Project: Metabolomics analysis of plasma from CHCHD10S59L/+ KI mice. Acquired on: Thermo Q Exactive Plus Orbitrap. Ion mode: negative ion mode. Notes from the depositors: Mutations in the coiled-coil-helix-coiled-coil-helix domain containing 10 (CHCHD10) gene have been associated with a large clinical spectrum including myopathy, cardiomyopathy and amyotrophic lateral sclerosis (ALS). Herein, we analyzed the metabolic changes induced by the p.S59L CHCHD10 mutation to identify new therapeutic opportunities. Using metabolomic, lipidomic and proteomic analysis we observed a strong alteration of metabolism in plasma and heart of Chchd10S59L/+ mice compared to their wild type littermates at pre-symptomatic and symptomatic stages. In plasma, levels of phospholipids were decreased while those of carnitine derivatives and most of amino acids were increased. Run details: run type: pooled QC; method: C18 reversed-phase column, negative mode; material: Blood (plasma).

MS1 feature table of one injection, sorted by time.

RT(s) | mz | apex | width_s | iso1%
529 | 313.152 | 3.0e5 | 4 | 16
529 | 259.014 | 2.5e5 | 6 | -
529 | 232.023 | 2.0e5 | 4 | -
529 | 120.044 | 4.0e5 | 4 | 13
529 | 197.043 | 1.2e6 | 6 | -
530 | 116.049 | 3.4e5 | 11 | -
530 | 273.008 | 6.3e5 | 8 | -
530 | 313.081 | 2.3e5 | 3 | -
530 | 294.096 | 2.7e5 | 4 | -
530 | 188.035 | 2.6e5 | 7 | 11
530 | 274.070 | 2.5e5 | 4 | 17
531 | 201.113 | 1.0e6 | 3 | 11
531 | 184.097 | 9.9e5 | 5 | 9
531 | 119.034 | 3.8e5 | 40 | -
531 | 427.219 | 1.7e5 | 3 | -
531 | 124.006 | 2.5e5 | 5 | -
532 | 457.205 | 2.1e5 | 4 | 31
532 | 310.134 | 1.9e5 | 4 | -
532 | 556.215 | 1.9e5 | 4 | -
532 | 269.103 | 1.6e5 | 6 | -
533 | 456.201 | 1.0e6 | 4 | -
533 | 244.119 | 3.5e5 | 5 | -
533 | 474.212 | 2.2e5 | 4 | -
533 | 211.097 | 1.9e5 | 7 | -
533 | 318.005 | 8.8e5 | 6 | 13
533 | 118.926 | 3.8e5 | 2 | -
533 | 584.285 | 1.9e5 | 3 | 41
533 | 278.107 | 1.9e5 | 3 | -
534 | 207.066 | 5.9e5 | 6 | 14
534 | 227.092 | 4.4e5 | 10 | -
534 | 304.025 | 4.0e5 | 6 | -
534 | 109.065 | 3.8e5 | 6 | -
534 | 253.023 | 2.9e5 | 7 | -
534 | 370.157 | 2.6e5 | 4 | -
534 | 294.989 | 2.9e5 | 5 | 16
534 | 385.992 | 2.5e5 | 5 | 29
534 | 325.022 | 5.4e5 | 7 | 15
534 | 331.039 | 4.7e5 | 7 | -
534 | 385.118 | 3.8e5 | 4 | 19
534 | 241.069 | 1.8e5 | 6 | -
534 | 391.136 | 9.4e5 | 4 | 18
534 | 400.083 | 4.1e5 | 4 | -
534 | 413.118 | 3.5e5 | 4 | 22
534 | 290.010 | 2.8e5 | 5 | -
534 | 407.099 | 2.6e5 | 3 | 26
534 | 130.991 | 1.9e5 | 9 | -
535 | 211.037 | 6.7e5 | 5 | 11
535 | 129.091 | 4.8e5 | 6 | -
535 | 118.926 | 3.4e5 | 3 | -
535 | 275.008 | 2.2e5 | 5 | -
535 | 393.010 | 2.1e5 | 6 | -
535 | 256.119 | 1.8e5 | 4 | -
535 | 334.982 | 1.8e5 | 6 | -
535 | 404.193 | 1.7e5 | 3 | -
535 | 381.107 | 2.2e5 | 3 | -
535 | 231.040 | 2.0e5 | 6 | -
535 | 241.057 | 1.7e5 | 5 | -
535 | 279.026 | 1.6e5 | 6 | -
535 | 240.085 | 4.5e5 | 4 | -
535 | 307.140 | 1.8e5 | 4 | -
536 | 243.124 | 2.2e5 | 7 | -
536 | 100.932 | 2.0e5 | 1 | -
536 | 301.130 | 1.7e5 | 11 | -
537 | 274.070 | 3.1e5 | 3 | 14
537 | 201.076 | 2.0e5 | 9 | -
537 | 299.114 | 1.7e5 | 5 | -
538 | 325.177 | 1.6e5 | 4 | -
538 | 118.926 | 3.3e5 | 7 | -
538 | 326.123 | 2.1e5 | 7 | -
539 | 184.097 | 7.9e5 | 4 | 10
539 | 229.108 | 7.8e5 | 4 | -
539 | 114.933 | 5.2e5 | 3 | -
539 | 199.097 | 2.9e5 | 5 | -
539 | 117.918 | 4.7e5 | 15 | -
539 | 144.922 | 1.0e6 | 3 | -
539 | 227.112 | 1.7e5 | 6 | -
540 | 217.108 | 5.6e5 | 4 | 10
540 | 239.997 | 2.4e5 | 5 | -
540 | 259.138 | 2.6e5 | 7 | -
541 | 225.074 | 2.8e5 | 6 | -
541 | 228.124 | 2.0e5 | 5 | -
542 | 189.016 | 8.5e5 | 3 | 10
542 | 250.988 | 4.3e5 | 3 | 11
542 | 318.975 | 1.8e5 | 3 | -
542 | 220.955 | 6.2e5 | 3 | -
542 | 249.958 | 2.7e5 | 4 | -
543 | 115.075 | 3.9e5 | 14 | -
544 | 257.093 | 3.4e5 | 3 | 16
544 | 272.151 | 1.8e5 | 4 | -
545 | 259.014 | 2.5e5 | 6 | -
545 | 144.044 | 1.7e5 | 4 | -
545 | 218.046 | 3.8e5 | 3 | 17
545 | 240.028 | 3.4e5 | 4 | 14
545 | 174.055 | 1.0e6 | 3 | 8
545 | 190.050 | 8.6e5 | 3 | 13
545 | 445.078 | 2.4e5 | 3 | -
545 | 130.065 | 2.4e5 | 3 | -
545 | 255.088 | 1.7e5 | 4 | -
546 | 146.960 | 4.6e5 | 30 | -
546 | 151.039 | 5.5e5 | 4 | 11
546 | 239.054 | 2.6e5 | 4 | -
546 | 275.104 | 1.6e5 | 3 | -
546 | 265.031 | 1.6e5 | 6 | -
547 | 127.075 | 8.4e5 | 4 | 8
547 | 159.102 | 4.1e5 | 5 | 10
547 | 383.219 | 3.1e5 | 4 | 26
547 | 118.926 | 3.1e5 | 3 | -
547 | 194.045 | 3.0e5 | 4 | -
548 | 281.115 | 3.0e5 | 3 | 19
548 | 242.140 | 5.1e5 | 8 | 20
548 | 218.082 | 6.5e5 | 4 | 13
548 | 231.124 | 1.8e5 | 4 | -
548 | 230.140 | 1.7e5 | 5 | -
548 | 145.086 | 1.9e5 | 3 | -
549 | 273.008 | 2.0e5 | 6 | -
549 | 241.119 | 2.7e5 | 3 | -
549 | 373.177 | 1.8e5 | 4 | -
549 | 261.135 | 1.7e5 | 4 | -
549 | 419.170 | 1.6e5 | 6 | -
549 | 118.926 | 3.0e5 | 3 | -
550 | 347.135 | 1.0e6 | 4 | 16
550 | 96.959 | 4.0e5 | 33 | -
550 | 369.117 | 2.1e5 | 3 | -
550 | 198.113 | 8.4e5 | 3 | 13
551 | 207.066 | 1.9e5 | 5 | -
551 | 457.165 | 1.7e5 | 5 | -
551 | 371.219 | 6.7e5 | 6 | 20
551 | 361.191 | 2.2e5 | 4 | -
551 | 398.230 | 3.7e5 | 3 | 26
551 | 160.076 | 2.3e5 | 4 | -
551 | 212.129 | 2.2e5 | 4 | -
551 | 163.076 | 1.7e5 | 5 | -
552 | 118.926 | 3.1e5 | 1 | -
552 | 272.054 | 3.9e5 | 4 | 18
552 | 283.167 | 6.2e5 | 4 | 14
552 | 236.093 | 1.0e6 | 3 | -
552 | 465.309 | 2.8e5 | 3 | 30
553 | 228.124 | 8.7e5 | 3 | 13
553 | 118.926 | 2.9e5 | 1 | -
553 | 242.013 | 2.5e5 | 4 | -
553 | 310.167 | 2.4e5 | 3 | 17
553 | 581.338 | 2.0e5 | 2 | -
553 | 117.918 | 4.4e5 | 1 | -
553 | 210.150 | 2.0e5 | 3 | -
553 | 322.128 | 1.9e5 | 3 | 20
554 | 183.066 | 2.0e5 | 4 | 14
554 | 117.918 | 4.4e5 | 4 | -
554 | 118.926 | 3.1e5 | 1 | -
554 | 177.956 | 2.8e5 | 62 | -
555 | 229.108 | 5.3e5 | 5 | -
555 | 273.135 | 1.6e5 | 6 | -
555 | 201.113 | 6.1e5 | 4 | 10
555 | 242.140 | 7.0e5 | 4 | 15
555 | 198.149 | 3.6e5 | 3 | 12
556 | 357.204 | 4.1e5 | 5 | 21
556 | 257.103 | 8.9e5 | 4 | -
556 | 244.119 | 1.8e5 | 4 | -
556 | 203.001 | 2.1e5 | 6 | -
557 | 118.926 | 3.0e5 | 3 | -
557 | 169.086 | 1.7e5 | 6 | -
557 | 227.092 | 8.3e5 | 4 | 15
557 | 179.034 | 2.1e5 | 9 | -
557 | 493.207 | 2.0e5 | 4 | -
558 | 251.101 | 2.7e5 | 4 | -
558 | 229.119 | 4.1e5 | 4 | 12
558 | 130.086 | 1.9e5 | 19 | -
558 | 355.224 | 5.2e5 | 3 | 18
558 | 245.103 | 4.7e5 | 5 | -
558 | 261.135 | 4.2e5 | 7 | 18
558 | 118.926 | 3.0e5 | 2 | -
559 | 307.134 | 2.1e5 | 3 | -
560 | 146.960 | 4.6e5 | 7 | -
560 | 245.151 | 3.0e5 | 4 | 14
561 | 114.933 | 5.8e5 | 24 | -
561 | 238.072 | 1.1e6 | 3 | 13
561 | 263.090 | 9.3e5 | 4 | -
561 | 118.926 | 3.0e5 | 2 | -
561 | 331.078 | 2.0e5 | 4 | 18
561 | 104.953 | 1.9e5 | 45 | -
562 | 417.120 | 9.3e5 | 3 | 24
562 | 308.112 | 4.1e5 | 3 | 14
562 | 480.201 | 1.7e5 | 3 | 34
563 | 353.209 | 7.8e5 | 3 | 19
563 | 254.067 | 2.1e5 | 3 | -
563 | 218.111 | 2.0e5 | 5 | -
563 | 167.034 | 1.8e5 | 5 | -
563 | 118.926 | 3.3e5 | 2 | -
564 | 298.130 | 2.6e5 | 5 | 17
564 | 239.090 | 2.9e5 | 5 | -
564 | 114.933 | 5.8e5 | 8 | -
564 | 117.918 | 5.1e5 | 20 | -
564 | 118.926 | 3.0e5 | 2 | -
564 | 197.093 | 2.5e5 | 3 | -
565 | 252.124 | 1.8e5 | 3 | -
565 | 306.102 | 2.7e5 | 5 | 20
566 | 257.101 | 5.6e5 | 3 | -
566 | 171.102 | 2.6e5 | 4 | -
566 | 283.119 | 6.9e5 | 4 | 15
566 | 455.150 | 2.4e5 | 3 | -
567 | 259.119 | 2.2e5 | 6 | -
567 | 285.182 | 5.8e5 | 3 | 15
567 | 369.203 | 4.8e5 | 3 | 23
567 | 173.925 | 2.2e5 | 38 | -
567 | 336.105 | 2.7e5 | 3 | -
568 | 433.256 | 4.9e5 | 4 | 32
568 | 322.128 | 4.5e5 | 3 | 16
568 | 185.081 | 2.9e5 | 8 | -
568 | 229.108 | 2.6e5 | 5 | -
568 | 487.176 | 1.7e5 | 5 | 36
568 | 373.177 | 3.2e5 | 3 | 26
568 | 365.086 | 3.2e5 | 4 | 21
568 | 156.102 | 3.1e5 | 9 | -
568 | 268.156 | 1.9e5 | 4 | -
568 | 118.926 | 3.3e5 | 7 | -
569 | 231.087 | 4.4e5 | 5 | 11
569 | 200.092 | 4.3e5 | 9 | 11
570 | 371.901 | 1.6e5 | 45 | -
570 | 230.082 | 2.3e5 | 4 | -
570 | 329.122 | 4.4e5 | 4 | 14
570 | 221.082 | 4.2e5 | 4 | 15
570 | 373.235 | 3.4e5 | 8 | 24
571 | 316.948 | 4.2e5 | 33 | -
571 | 324.182 | 1.9e5 | 3 | -
571 | 258.171 | 1.7e5 | 3 | -
572 | 299.162 | 7.8e5 | 4 | 16
572 | 207.043 | 1.6e5 | 5 | -
572 | 323.198 | 1.6e5 | 4 | -
573 | 213.963 | 8.2e5 | 16 | -
573 | 102.956 | 5.5e5 | 60 | -
573 | 211.097 | 3.0e5 | 17 | -
573 | 306.060 | 1.8e5 | 3 | -
573 | 118.926 | 3.1e5 | 2 | -
574 | 471.181 | 8.2e5 | 3 | 33
574 | 375.206 | 7.4e5 | 3 | 20
574 | 168.102 | 2.4e5 | 4 | -
574 | 339.229 | 2.3e5 | 3 | -
574 | 257.101 | 6.1e5 | 3 | 13
574 | 99.924 | 1.1e6 | 2 | -
574 | 360.955 | 5.6e5 | 6 | 18
574 | 453.223 | 3.0e5 | 3 | -
574 | 225.113 | 2.7e5 | 5 | -
574 | 434.960 | 2.3e5 | 6 | 19
574 | 571.234 | 1.1e6 | 3 | 32
574 | 152.042 | 6.5e5 | 6 | -
574 | 92.025 | 2.7e5 | 3 | -
574 | 288.956 | 2.5e5 | 4 | -
574 | 321.219 | 1.6e5 | 3 | -
575 | 159.102 | 5.0e5 | 3 | -
575 | 484.984 | 4.0e5 | 4 | -
575 | 118.926 | 3.7e5 | 1 | -
575 | 428.943 | 3.2e5 | 5 | -
575 | 311.112 | 2.4e5 | 4 | -
575 | 110.975 | 3.5e5 | 6 | -
575 | 245.103 | 2.3e5 | 4 | -
576 | 366.972 | 6.3e5 | 6 | -
576 | 244.028 | 3.8e5 | 7 | -
576 | 118.926 | 3.5e5 | 2 | -
576 | 370.915 | 1.8e5 | 5 | -
576 | 92.025 | 3.0e5 | 2 | -
576 | 234.077 | 2.3e5 | 8 | -
576 | 171.982 | 1.9e5 | 5 | -
576 | 355.224 | 1.7e5 | 4 | -
576 | 180.972 | 5.8e5 | 44 | 7
576 | 254.067 | 4.1e5 | 3 | -
576 | 108.020 | 2.0e5 | 5 | -
577 | 268.156 | 7.6e5 | 3 | 17
577 | 164.926 | 4.2e5 | 47 | -
577 | 143.107 | 6.3e5 | 4 | -
577 | 193.050 | 3.9e5 | 3 | 13
577 | 255.085 | 3.5e5 | 4 | 12
577 | 207.066 | 3.1e5 | 3 | -
578 | 245.140 | 4.4e5 | 4 | -
578 | 373.235 | 1.1e6 | 3 | 20
578 | 118.926 | 3.3e5 | 2 | -
578 | 464.244 | 1.7e5 | 3 | -
578 | 248.961 | 7.3e5 | 36 | 7
578 | 310.931 | 4.6e5 | 38 | -
578 | 378.919 | 3.0e5 | 34 | -
578 | 184.915 | 2.2e5 | 46 | -
579 | 144.922 | 1.1e6 | 10 | -
579 | 114.933 | 6.2e5 | 20 | -
579 | 486.212 | 2.7e5 | 3 | 26
579 | 311.162 | 3.3e5 | 5 | -
581 | 61.987 | 3.2e5 | 42 | -
581 | 325.214 | 2.3e5 | 4 | -
581 | 557.218 | 2.2e5 | 3 | -
581 | 131.943 | 5.7e5 | 6 | -
581 | 253.106 | 2.9e5 | 5 | -
581 | 256.119 | 2.7e5 | 6 | -
581 | 197.082 | 1.6e5 | 5 | -
581 | 458.167 | 4.5e5 | 3 | -
581 | 313.177 | 3.2e5 | 3 | -
581 | 304.025 | 3.1e5 | 4 | -
581 | 324.055 | 2.7e5 | 5 | -
581 | 123.080 | 2.4e5 | 4 | -
581 | 388.209 | 2.4e5 | 3 | -
581 | 400.007 | 2.3e5 | 5 | -
581 | 197.118 | 1.9e5 | 4 | -
581 | 258.171 | 1.9e5 | 4 | -
582 | 309.005 | 9.5e5 | 4 | 13
582 | 169.086 | 5.0e5 | 2 | -
582 | 153.018 | 3.9e5 | 2 | -
582 | 213.113 | 3.8e5 | 4 | -
582 | 210.113 | 3.3e5 | 5 | -
582 | 255.073 | 2.8e5 | 5 | -
582 | 386.028 | 1.6e5 | 6 | -
582 | 225.053 | 1.1e6 | 4 | -
582 | 372.223 | 9.2e5 | 3 | -
582 | 361.190 | 8.4e5 | 3 | 16
582 | 318.041 | 7.4e5 | 4 | 13
582 | 348.998 | 3.8e5 | 4 | -
582 | 329.161 | 3.2e5 | 3 | -
582 | 503.119 | 2.9e5 | 4 | -
582 | 289.023 | 2.8e5 | 5 | -
582 | 509.136 | 2.1e5 | 4 | -
582 | 651.236 | 2.0e5 | 4 | -
582 | 667.202 | 1.7e5 | 3 | -
582 | 342.981 | 1.6e5 | 5 | -
582 | 323.060 | 1.6e5 | 4 | -
582 | 457.165 | 1.1e6 | 3 | -
582 | 339.038 | 1.0e6 | 6 | 15
582 | 428.114 | 9.9e5 | 3 | 30
582 | 267.038 | 5.0e5 | 6 | -
582 | 454.239 | 4.1e5 | 3 | 38
582 | 287.023 | 3.8e5 | 5 | -
582 | 245.056 | 3.3e5 | 4 | -
582 | 645.219 | 3.2e5 | 2 | -
582 | 496.102 | 2.7e5 | 3 | -
582 | 293.041 | 2.6e5 | 5 | -
582 | 431.122 | 2.5e5 | 3 | -
582 | 201.113 | 2.3e5 | 5 | -
582 | 97.065 | 1.8e5 | 4 | -
582 | 451.105 | 1.7e5 | 3 | -
582 | 160.039 | 3.7e5 | 3 | -
582 | 190.104 | 3.5e5 | 2 | -
582 | 175.097 | 3.1e5 | 13 | -
582 | 343.188 | 2.6e5 | 10 | -
582 | 328.026 | 2.0e5 | 3 | -
582 | 141.091 | 2.0e5 | 3 | -
583 | 612.824 | 1.8e5 | 3 | -
583 | 269.036 | 1.8e5 | 6 | -
583 | 153.018 | 1.1e6 | 2 | -
583 | 189.104 | 4.4e5 | 4 | -
583 | 118.926 | 3.9e5 | 5 | -
583 | 96.959 | 3.2e5 | 39 | -
583 | 513.229 | 1.8e5 | 3 | -
583 | 278.071 | 5.2e5 | 6 | -
583 | 295.167 | 1.7e5 | 3 | -
583 | 346.058 | 1.6e5 | 6 | -
584 | 407.025 | 3.5e5 | 7 | -
584 | 387.203 | 1.8e5 | 4 | -
584 | 317.125 | 1.6e5 | 8 | -
584 | 345.055 | 1.0e6 | 7 | -
584 | 361.151 | 2.8e5 | 4 | -
585 | 118.926 | 3.5e5 | 2 | -
585 | 413.042 | 3.0e5 | 7 | -
585 | 475.013 | 1.6e5 | 7 | -
585 | 269.140 | 2.1e5 | 6 | -
585 | 179.034 | 2.1e5 | 2 | -
585 | 258.135 | 7.9e5 | 3 | 14
585 | 318.204 | 3.1e5 | 4 | -
585 | 271.130 | 2.3e5 | 10 | -
585 | 257.103 | 1.6e5 | 5 | -
586 | 119.034 | 3.9e5 | 124 | -
586 | 111.019 | 2.0e5 | 49 | -
586 | 113.023 | 2.4e5 | 114 | -
586 | 118.926 | 3.5e5 | 2 | -
586 | 107.049 | 3.4e5 | 6 | -
586 | 299.162 | 3.3e5 | 9 | -
587 | 189.002 | 6.8e5 | 7 | 9
587 | 188.010 | 1.0e6 | 7 | -
587 | 353.209 | 5.8e5 | 3 | 20
587 | 254.995 | 4.5e5 | 6 | -
587 | 254.101 | 1.7e5 | 5 | -
587 | 239.903 | 1.6e5 | 35 | -
587 | 146.089 | 1.6e5 | 9 | -
588 | 244.155 | 1.6e5 | 4 | -
588 | 255.124 | 9.1e5 | 12 | 20
588 | 213.074 | 3.0e5 | 9 | -
588 | 226.145 | 2.7e5 | 3 | -
588 | 272.898 | 1.8e5 | 5 | -
588 | 277.106 | 1.8e5 | 4 | -
588 | 203.128 | 7.0e5 | 4 | -
588 | 271.117 | 6.5e5 | 4 | -
588 | 348.052 | 1.8e5 | 4 | -
589 | 307.078 | 3.4e5 | 4 | -
589 | 162.055 | 3.3e5 | 4 | -
589 | 189.113 | 2.9e5 | 4 | -
589 | 165.978 | 2.7e5 | 21 | -
589 | 259.119 | 6.8e5 | 4 | 15
589 | 301.061 | 2.6e5 | 4 | -
589 | 240.093 | 1.7e5 | 4 | -
589 | 281.101 | 1.6e5 | 5 | -
590 | 373.190 | 6.7e5 | 3 | 23
590 | 295.167 | 5.0e5 | 3 | 17
590 | 525.228 | 3.2e5 | 3 | 35
590 | 280.117 | 2.3e5 | 3 | -
590 | 400.209 | 2.3e5 | 3 | -
590 | 339.104 | 2.3e5 | 4 | -
590 | 461.167 | 1.6e5 | 3 | -
